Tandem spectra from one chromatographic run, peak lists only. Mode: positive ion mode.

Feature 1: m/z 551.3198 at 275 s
strong (>30%): 549.301 551.314 549.387
medium (5-30%): 434.229 335.171 127.080 335.190 433.226 548.366 515.239

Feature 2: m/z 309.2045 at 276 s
strong (>30%): 291.193 189.114 275.199 107.085 139.111 245.191 119.087 307.149 211.168 292.188

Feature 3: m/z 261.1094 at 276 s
strong (>30%): 261.111
medium (5-30%): 209.133 187.142 215.143 198.183 183.095

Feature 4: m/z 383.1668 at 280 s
strong (>30%): 381.182 383.169 381.221 97.065 321.162
medium (5-30%): 365.262 309.234 251.177 275.201 265.085

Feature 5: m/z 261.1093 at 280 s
strong (>30%): 261.107
medium (5-30%): 225.140 165.086 243.032 167.100 242.182 201.164 241.104
weak (<5%): 199.144

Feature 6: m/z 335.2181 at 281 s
strong (>30%): 335.221
medium (5-30%): 333.201
weak (<5%): 286.050 239.112 255.128 165.089 107.084 185.174 108.047 151.076

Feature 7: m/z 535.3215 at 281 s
strong (>30%): 535.322 533.308 184.073
medium (5-30%): 249.149 518.318 169.089 233.120 533.258 477.287 533.383

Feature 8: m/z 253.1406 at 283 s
strong (>30%): 253.143
medium (5-30%): 237.216 127.116 113.097 159.109 199.148 217.121 215.051 175.144 235.158

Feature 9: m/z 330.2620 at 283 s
strong (>30%): 313.198 330.260 295.221 189.114 177.166 246.141 143.106
medium (5-30%): 195.173 253.132 172.134

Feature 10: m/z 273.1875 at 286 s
strong (>30%): 273.187
medium (5-30%): 125.094 95.083 117.053 245.186 201.167 236.177 247.020 177.090 135.121

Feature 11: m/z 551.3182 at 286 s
strong (>30%): 551.315 549.292 549.371 323.150
medium (5-30%): 489.294 209.120 293.143 275.196 335.179 215.130

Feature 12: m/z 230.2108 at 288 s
strong (>30%): 230.214
medium (5-30%): 211.208 226.017 172.167

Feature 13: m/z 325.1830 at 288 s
strong (>30%): 309.205 289.184 191.110 267.264 303.173 193.092 203.134 147.122 323.113 323.184

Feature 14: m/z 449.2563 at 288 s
strong (>30%): 449.261
medium (5-30%): 431.254 447.232 235.132 447.262 413.243 115.010 195.102 432.248 165.085

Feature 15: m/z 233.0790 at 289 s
strong (>30%): 233.079
medium (5-30%): 173.131 191.068 109.098 131.969 164.104 141.087

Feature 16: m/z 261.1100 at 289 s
strong (>30%): 261.109
medium (5-30%): 259.246 109.103 201.154 214.111 259.105 200.206 243.158 243.182 242.253

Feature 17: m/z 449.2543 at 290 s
strong (>30%): 449.253
medium (5-30%): 223.126 447.271 233.117 447.313 173.100 431.257 414.303 95.086 193.143

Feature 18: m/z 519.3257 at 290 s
strong (>30%): 519.332 517.309
medium (5-30%): 517.278 277.176 294.238 166.091 124.048 177.110 431.286 411.272

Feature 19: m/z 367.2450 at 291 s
strong (>30%): 367.242
medium (5-30%): 365.136 365.237
weak (<5%): 131.072 305.163 130.125 173.122 121.066 327.191 201.089

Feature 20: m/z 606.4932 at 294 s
strong (>30%): 316.285
medium (5-30%): 298.276 317.287 280.269 603.378 249.109 301.180 369.148 239.140 587.364

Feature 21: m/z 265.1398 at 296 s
strong (>30%): 265.143
medium (5-30%): 148.081 177.130 247.130 249.256 149.090 248.111 221.065 249.142 224.133

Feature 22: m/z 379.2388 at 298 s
strong (>30%): 171.137 379.243
medium (5-30%): 377.225 174.088 377.269 238.219 111.082 283.132 363.298 175.067

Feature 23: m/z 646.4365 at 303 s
strong (>30%): 171.137 646.442
medium (5-30%): 172.141 333.201 629.407
weak (<5%): 283.178 397.229 133.089 173.102 89.062

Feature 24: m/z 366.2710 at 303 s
strong (>30%): 366.272 110.070
medium (5-30%): 156.075 348.248
weak (<5%): 292.182 212.137 245.133 81.072 163.079 267.229

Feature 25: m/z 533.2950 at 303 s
strong (>30%): 533.300
medium (5-30%): 531.283 173.133 209.153 305.140 254.152 377.224 97.100 335.213 475.302

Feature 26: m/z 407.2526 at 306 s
strong (>30%): 405.225 389.256 231.138 171.138 222.144 257.048 135.078 203.103 347.187 405.142

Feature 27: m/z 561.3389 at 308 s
strong (>30%): 561.342 559.325
medium (5-30%): 401.233 559.284 166.088 317.181 365.216 173.095 445.246 161.097

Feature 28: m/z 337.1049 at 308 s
strong (>30%): 335.219 337.101
medium (5-30%): 123.080 165.129 335.180
weak (<5%): 220.144 83.084 167.099 245.230 233.161

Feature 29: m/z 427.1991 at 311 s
strong (>30%): 225.006 287.042 247.225 107.068 145.051
medium (5-30%): 143.029 227.008 269.031 189.025 89.058

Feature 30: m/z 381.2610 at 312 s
strong (>30%): 381.257
medium (5-30%): 379.250 379.202 189.113 188.044 363.256 135.111 209.154 280.242 93.069

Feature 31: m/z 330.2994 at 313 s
strong (>30%): 294.285 190.125 149.058 175.146 264.272 99.044 175.099 311.146 295.224 196.058

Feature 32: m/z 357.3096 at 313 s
strong (>30%): 357.314 123.121 311.197 167.106 187.149 177.171 205.047 271.161 332.242
medium (5-30%): 196.134

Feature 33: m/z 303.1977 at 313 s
strong (>30%): 271.171 303.198
medium (5-30%): 255.163 183.175 218.194 224.023 153.063 276.050 225.190 192.133

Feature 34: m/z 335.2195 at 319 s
strong (>30%): 335.217
medium (5-30%): 195.105 239.205 301.171 99.042 309.182 289.144 245.118 167.135 333.165

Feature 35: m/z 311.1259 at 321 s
strong (>30%): 291.190 311.125 309.201 193.121 293.211
medium (5-30%): 96.087 93.073 97.099 100.081 223.097

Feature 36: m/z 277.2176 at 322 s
strong (>30%): 277.217
medium (5-30%): 177.131 231.052 135.114 99.078 155.088 231.213 175.142 221.184 135.079

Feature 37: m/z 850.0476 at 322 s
strong (>30%): 808.002 850.050
medium (5-30%): 809.005 675.982 245.923 337.959 339.938 195.099 371.206 182.155

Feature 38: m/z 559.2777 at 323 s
strong (>30%): 225.004 229.216 559.285 195.124 419.123 336.285 379.304
medium (5-30%): 557.342 133.083 357.084

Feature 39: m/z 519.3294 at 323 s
strong (>30%): 519.325 517.304 403.236
medium (5-30%): 461.286 301.130 133.095 470.744 97.028 173.133 361.184

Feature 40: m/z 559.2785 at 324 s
strong (>30%): 225.008 559.285 419.123 469.325 557.356 379.307 147.115 338.107 457.268 557.321

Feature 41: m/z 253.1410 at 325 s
strong (>30%): 253.142
medium (5-30%): 109.102 217.197 83.085 219.212 235.198 178.079 237.220 149.136 167.099

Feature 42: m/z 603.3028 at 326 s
strong (>30%): 288.289 225.006 603.302 423.329 270.280
medium (5-30%): 229.214 463.151 313.055 357.085 273.239

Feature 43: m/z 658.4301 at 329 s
strong (>30%): 344.315 337.103 347.217 300.290
medium (5-30%): 308.297 338.112 326.303 329.241 552.359 359.285

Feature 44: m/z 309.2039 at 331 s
strong (>30%): 309.203
medium (5-30%): 293.216 139.115 205.124 221.186 275.205 180.101 263.168 277.209 147.116

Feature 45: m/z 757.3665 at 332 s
strong (>30%): 659.395 757.365 577.385
medium (5-30%): 578.397 660.414 677.402 661.401 421.194 755.388 754.436

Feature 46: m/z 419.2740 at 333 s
strong (>30%): 419.275
medium (5-30%): 417.218 158.121 383.257 402.290 417.270 95.087 159.083 175.090 189.111

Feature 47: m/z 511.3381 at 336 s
strong (>30%): 511.335
medium (5-30%): 509.328 475.304 140.074 283.162 100.077 319.234 267.137 332.192 299.235

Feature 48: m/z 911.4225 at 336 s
strong (>30%): 867.432 225.010 868.446 763.472 99.045 343.195
medium (5-30%): 108.995 159.118 909.494 752.373

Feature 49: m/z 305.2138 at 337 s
strong (>30%): 305.215 273.190
medium (5-30%): 275.195 98.103 274.194 272.905 263.187 135.113 93.069 227.176

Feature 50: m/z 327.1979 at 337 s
strong (>30%): 327.194 117.054 255.128 287.158 291.248 249.147 263.159
medium (5-30%): 261.211 309.209 271.221

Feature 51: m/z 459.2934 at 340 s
strong (>30%): 459.291
medium (5-30%): 199.168
weak (<5%): 457.259 177.116 311.220 191.102 439.335 151.076 282.280 280.205

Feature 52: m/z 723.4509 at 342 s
strong (>30%): 723.451
weak (<5%): 551.310 552.329 721.495 276.158 199.169 147.120 133.096 721.423 608.362

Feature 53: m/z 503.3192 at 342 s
strong (>30%): 503.320
medium (5-30%): 199.168 239.175 135.118 209.112 185.118 205.198 303.197 253.975
weak (<5%): 107.087

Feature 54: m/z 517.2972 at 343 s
strong (>30%): 517.299
medium (5-30%): 363.162 515.297 459.299
weak (<5%): 199.170 515.372 241.197 133.082 90.067 327.278

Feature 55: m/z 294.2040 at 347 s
strong (>30%): 294.203
weak (<5%): 292.214 275.111 179.105 85.062 177.125 258.195 96.089 175.119 235.140

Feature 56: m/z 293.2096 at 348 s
strong (>30%): 293.213 275.201 271.095 291.194 235.199
medium (5-30%): 159.119 256.239 259.128 109.102 97.099

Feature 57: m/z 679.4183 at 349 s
strong (>30%): 679.417
medium (5-30%): 677.401 337.102 491.318 265.256 246.151 452.327 357.144 106.072 231.172

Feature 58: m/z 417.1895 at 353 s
strong (>30%): 417.185 415.257 347.202
medium (5-30%): 229.066 95.075 352.103 104.072 245.183 293.185 155.070

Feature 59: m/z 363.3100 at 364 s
strong (>30%): 195.117 363.314 361.232
medium (5-30%): 175.111 164.071 261.163 269.175 125.098 305.259 97.063

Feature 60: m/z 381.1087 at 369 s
strong (>30%): 381.110
medium (5-30%): 379.245 181.018 379.162 379.196 157.089 125.057 237.112 306.215 267.197

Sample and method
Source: Homo sapiens
MS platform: maXis
Preparation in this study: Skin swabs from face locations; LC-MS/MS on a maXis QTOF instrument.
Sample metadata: material: facial skin swab; treatment: Colgate facial cleanser; time: day 1, 8 hours after first use
Dataset: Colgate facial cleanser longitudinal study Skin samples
